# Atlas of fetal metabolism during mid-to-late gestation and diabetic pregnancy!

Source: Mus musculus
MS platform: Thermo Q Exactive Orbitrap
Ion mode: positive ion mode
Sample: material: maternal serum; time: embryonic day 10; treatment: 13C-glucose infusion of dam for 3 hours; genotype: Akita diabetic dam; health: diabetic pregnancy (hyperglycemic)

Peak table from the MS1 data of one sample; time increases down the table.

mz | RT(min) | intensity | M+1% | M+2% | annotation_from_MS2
268.1016 | 7.67 | 1.3e6 | 21 | 9 |
147.0517 | 7.67 | 6.1e5 | - | - |
177.0865 | 7.67 | 5.7e5 | - | - |
238.0913 | 7.67 | 5.3e5 | 17 | - |
295.1125 | 7.67 | 5.3e5 | 23 | 12 |
446.1852 | 7.72 | 3.0e6 | 19 | 3 | C16H32NO13+
134.0445 | 7.72 | 4.3e5 | - | - |
190.1068 | 7.72 | 3.9e5 | 16 | - |
315.0781 | 7.77 | 9.2e6 | 11 | - |
235.0918 | 7.77 | 6.3e6 | 9 | - |
511.1067 | 7.77 | 1.6e6 | 28 | 14 |
208.1174 | 7.77 | 8.4e5 | 18 | - |
219.0969 | 7.77 | 8.2e5 | 15 | - |
308.0901 | 7.77 | 5.4e5 | 14 | - |
217.0813 | 7.81 | 6.2e6 | 8 | - | C8H13N2O5+
106.0499 | 7.81 | 5.2e5 | - | - |
288.0740 | 7.87 | 3.5e6 | 17 | 8 | C8H18NO8S+
293.2301 | 7.87 | 1.0e6 | 11 | - |
190.0705 | 7.87 | 9.5e5 | 13 | - |
331.2038 | 7.87 | 5.3e5 | - | - |
293.0411 | 7.91 | 1.7e6 | 11 | - |
292.9652 | 7.91 | 1.6e6 | 4 | - |
599.6128 | 7.91 | 1.4e6 | 75 | - |
330.9782 | 7.91 | 9.2e5 | - | - |
293.1107 | 7.91 | 9.0e5 | 19 | - |
293.1570 | 7.91 | 6.1e5 | - | - |
293.2350 | 7.91 | 6.0e5 | 18 | - |
73.4528 | 7.91 | 6.0e5 | - | - |
898.9154 | 7.91 | 5.0e5 | 76 | - |
618.1105 | 7.91 | 4.4e5 | 24 | - |
315.0041 | 7.91 | 4.0e5 | 25 | - |
314.9192 | 7.91 | 3.7e5 | - | - |
293.0967 | 7.96 | 2.5e8 | 11 | 2 | EDTA, C10H16N2O8 [M+H]+
331.0436 | 7.96 | 1.4e8 | 11 | 2 |
315.0663 | 7.96 | 5.7e7 | 21 | 13 |
661.0803 | 7.96 | 1.3e7 | 22 | 5 |
372.0702 | 7.96 | 1.3e7 | 13 | 2 |
645.1029 | 7.96 | 9.2e6 | 36 | 18 |
496.0621 | 7.96 | 4.7e6 | 36 | - |
349.0542 | 7.96 | 3.3e6 | 11 | - |
335.0364 | 7.96 | 2.8e6 | 11 | - |
488.0733 | 7.96 | 2.2e6 | 50 | - |
186.5389 | 7.96 | 1.7e6 | 17 | - |
160.0600 | 7.96 | 1.5e6 | 7 | - | C6H10NO4+
629.1253 | 7.96 | 1.5e6 | 49 | 39 |
106.0500 | 7.96 | 1.0e6 | 7 | - | C3H7NO3 [M+H]+
975.1398 | 7.96 | 9.3e5 | 47 | 25 |
653.0916 | 7.96 | 8.7e5 | 78 | - |
390.0804 | 7.96 | 8.0e5 | 14 | - |
665.0731 | 7.96 | 5.4e5 | 21 | - |
132.0653 | 7.96 | 5.1e5 | - | - |
436.0861 | 7.96 | 5.0e5 | 17 | - |
73.2735 | 7.96 | 4.5e5 | - | - |
353.0253 | 7.96 | 4.4e5 | - | - |
661.5816 | 7.96 | 4.3e5 | - | - |
645.6040 | 7.96 | 4.1e5 | 33 | - |
323.0551 | 7.96 | 4.1e5 | 24 | - |
102.0543 | 7.96 | 4.1e5 | - | - |
818.1098 | 7.96 | 3.8e5 | 56 | - |
959.1617 | 7.96 | 3.7e5 | 85 | 45 |
293.2258 | 8.01 | 8.0e5 | - | - |
330.8837 | 8.01 | 8.0e5 | - | - |
293.0647 | 8.01 | 5.1e5 | - | - |
293.1640 | 8.01 | 4.5e5 | - | - |
293.1342 | 8.01 | 4.3e5 | - | - |
184.0729 | 8.07 | 2.6e6 | 6 | - | C5H15NO4P+
499.0575 | 8.07 | 2.3e6 | 14 | - |
148.0600 | 8.07 | 1.8e6 | 10 | 5 | glutamic acid, C5H9NO4 [M+H]+
498.0571 | 8.07 | 1.1e6 | - | - |
497.0545 | 8.07 | 9.5e5 | - | - |
118.0610 | 8.12 | 5.0e5 | 8 | - |
176.1025 | 8.18 | 2.3e7 | 13 | 2 | Citrulline, C6H13N3O3 [M+H]+
159.0761 | 8.18 | 3.3e6 | 13 | 2 |
162.0757 | 8.18 | 1.8e6 | 6 | 8 |
118.0863 | 8.23 | 8.3e5 | - | - | C5H12NO2+
346.0083 | 8.23 | 8.0e5 | 15 | - |
355.0102 | 8.29 | 1.7e6 | 8 | 52 |
359.0056 | 8.29 | 6.2e5 | 10 | - |
317.0549 | 8.29 | 4.9e5 | 11 | - |
173.0207 | 8.34 | 5.4e5 | - | - |
276.1183 | 8.39 | 3.5e6 | 18 | 8 | C10H18N3O6+
350.0142 | 8.44 | 1.6e6 | - | - |
192.0321 | 8.44 | 1.0e6 | 11 | 4 |
349.0165 | 8.50 | 1.5e6 | - | - |
351.0108 | 8.50 | 4.5e5 | 12 | 15 |
241.0305 | 8.55 | 9.3e5 | 6 | 8 | Cystine, C6H12N2O4S2 [M+H]+
323.1802 | 8.67 | 8.6e5 | 24 | 11 |
104.0708 | 8.67 | 7.5e5 | - | - |
315.0784 | 8.77 | 8.3e6 | 11 | 2 | C10H16N2NaO8+
309.1647 | 8.77 | 1.3e6 | 24 | - | C12H25N2O7+
142.0261 | 8.82 | 3.7e5 | - | - |
192.0497 | 8.98 | 4.1e5 | - | - |
292.9684 | 9.08 | 9.3e5 | - | - |
293.0469 | 9.08 | 9.2e5 | - | - |
526.9970 | 9.08 | 7.6e5 | - | - |
429.0203 | 9.14 | 6.4e6 | 11 | 2 |
293.2257 | 9.14 | 6.0e5 | - | - |
759.0568 | 9.14 | 4.4e5 | 27 | - |
102.0542 | 9.14 | 3.9e5 | - | - |
413.0429 | 9.19 | 1.4e6 | 20 | 14 |
292.9588 | 9.19 | 6.8e5 | - | - |
330.9733 | 9.19 | 4.7e5 | - | - |
743.0789 | 9.19 | 3.9e5 | 36 | 29 |
330.9827 | 9.24 | 3.7e5 | - | - |
186.5390 | 9.29 | 1.1e6 | 14 | - |
390.0804 | 9.29 | 6.1e5 | 11 | - |
353.0253 | 9.29 | 3.7e5 | - | - |
73.4528 | 9.29 | 3.6e5 | - | - |
331.0436 | 9.35 | 1.1e8 | 10 | 2 |
372.0701 | 9.35 | 9.5e6 | 13 | 2 |
661.0802 | 9.35 | 7.1e6 | 24 | 6 |
335.0364 | 9.35 | 2.2e6 | 11 | - |
496.0620 | 9.35 | 2.1e6 | 40 | - |
349.0542 | 9.35 | 2.0e6 | 10 | - |
293.0411 | 9.35 | 1.6e6 | 11 | - |
293.1560 | 9.35 | 1.1e6 | - | - |
653.0917 | 9.35 | 5.6e5 | 72 | - |
293.0272 | 9.35 | 4.8e5 | - | - |
293.1633 | 9.35 | 3.7e5 | - | - |
488.0732 | 9.40 | 1.6e6 | 48 | - |
331.1084 | 9.40 | 6.5e5 | - | - |
293.1332 | 9.40 | 6.0e5 | - | - |
293.0649 | 9.40 | 5.7e5 | - | - |
975.1386 | 9.40 | 4.6e5 | 54 | 31 |
102.0542 | 9.40 | 4.1e5 | - | - |
293.0968 | 9.45 | 2.4e8 | 11 | 2 | EDTA, C10H16N2O8 [M+H]+
645.1028 | 9.45 | 7.9e6 | 38 | 19 |
337.1705 | 9.45 | 3.0e6 | 24 | 10 |
309.1647 | 9.45 | 2.2e6 | 22 | 10 | C12H25N2O7+
160.0600 | 9.45 | 1.4e6 | 8 | - | C6H10NO4+
314.9213 | 9.45 | 4.9e5 | - | - |
73.2735 | 9.45 | 4.6e5 | - | - |
71.6776 | 9.45 | 4.0e5 | - | - |
331.2085 | 9.45 | 4.0e5 | - | - |
132.0653 | 9.45 | 3.8e5 | - | - |
645.6038 | 9.45 | 3.8e5 | 39 | - |
293.0797 | 9.50 | 1.7e6 | - | - |
293.1141 | 9.50 | 1.5e6 | - | - |
293.1107 | 9.50 | 8.9e5 | - | - |
293.1190 | 9.50 | 6.6e5 | - | - |
959.1621 | 9.50 | 5.6e5 | 61 | 52 |
293.0698 | 9.50 | 4.4e5 | - | - |
315.0662 | 9.55 | 9.8e7 | 23 | 13 |
629.1253 | 9.60 | 4.7e6 | 50 | 33 |
104.1071 | 9.60 | 4.0e6 | 5 | - |
315.1272 | 9.60 | 6.8e5 | 25 | 14 |
315.0472 | 9.60 | 6.3e5 | - | - |
293.0313 | 9.60 | 4.0e5 | - | - |
943.1842 | 9.60 | 3.6e5 | 74 | 70 |
175.1437 | 9.70 | 4.8e5 | 10 | - |
471.0050 | 9.76 | 1.4e6 | 13 | 18 |
203.1499 | 10.03 | 2.1e6 | 9 | 2 |
100.1123 | 10.26 | 4.2e5 | 6 | - | C6H14N+
367.1335 | 10.32 | 4.5e5 | 14 | - |
293.0967 | 10.38 | 9.4e6 | 11 | 2 | EDTA, C10H16N2O8 [M+H]+
248.0210 | 10.44 | 3.8e5 | - | - |
189.1594 | 10.66 | 6.8e5 | 9 | - | C9H21N2O2+
215.0155 | 10.78 | 3.1e6 | 14 | 5 |
210.0604 | 10.78 | 2.1e6 | 14 | 5 |
297.0558 | 10.78 | 1.3e6 | 25 | 13 |
256.0294 | 10.78 | 6.1e5 | 17 | 12 |
230.9896 | 10.78 | 3.9e5 | 14 | 7 |
191.1386 | 10.89 | 7.4e5 | 8 | 1 |
133.0969 | 11.00 | 2.3e6 | 7 | 1 |
116.0707 | 11.00 | 5.7e5 | 6 | - | C5H10NO2+
161.1280 | 11.42 | 2.5e6 | 8 | - | N-Methyllysine, C7H16N2O2 [M+H]+
177.1019 | 11.54 | 5.8e5 | 11 | - |
160.0754 | 11.54 | 4.7e5 | 11 | - |
147.1124 | 11.96 | 2.1e7 | 12 | 1 |
130.0861 | 11.96 | 1.2e6 | 15 | - |
147.1123 | 12.07 | 3.9e7 | 7 | 1 |
130.0860 | 12.07 | 2.4e6 | 8 | 1 |
169.0943 | 12.07 | 1.4e6 | - | - |
293.2172 | 12.07 | 1.3e6 | 12 | - |
358.1992 | 12.07 | 1.2e6 | 14 | 4 |
175.1184 | 12.64 | 2.6e7 | 8 | - | Arginine, C6H14N4O2 [M+H]+
197.1004 | 12.64 | 4.3e5 | 7 | - | Arginine, C6H14N4O2 [M+Na]+
189.1342 | 13.10 | 1.5e6 | 7 | - | Homoarginine, C7H16N4O2 [M+H]+
104.0708 | 14.10 | 4.3e5 | 5 | - |
212.0944 | 14.68 | 4.3e6 | 7 | 5 | C7H18NO4S+
168.9455 | 16.20 | 8.3e5 | - | - |
234.0764 | 16.49 | 4.0e5 | - | - |
128.9689 | 16.54 | 6.7e5 | - | - |
128.9927 | 16.54 | 5.6e5 | - | - |
128.9150 | 16.60 | 6.5e5 | - | - |
128.9387 | 16.60 | 5.5e5 | - | - |
128.9532 | 16.65 | 6.3e7 | 1 | 1 |
168.9455 | 16.65 | 3.4e7 | 1 | 1 |
234.9170 | 16.65 | 1.8e7 | 2 | 1 |
296.9171 | 16.65 | 1.2e7 | 4 | 2 |
274.9093 | 16.65 | 1.0e7 | 3 | 1 |
318.8990 | 16.65 | 8.8e6 | 4 | 2 |
380.8990 | 16.65 | 6.4e6 | 5 | 3 |
274.9351 | 16.65 | 4.9e6 | 4 | 2 |
526.8815 | 16.65 | 4.9e6 | 7 | 4 |
358.9172 | 16.65 | 4.4e6 | 5 | 3 |
212.9352 | 16.65 | 4.2e6 | 3 | 1 |
340.8807 | 16.65 | 4.0e6 | 4 | 2 |
402.8810 | 16.65 | 3.1e6 | 5 | 3 |
464.8813 | 16.65 | 2.9e6 | 6 | 4 |
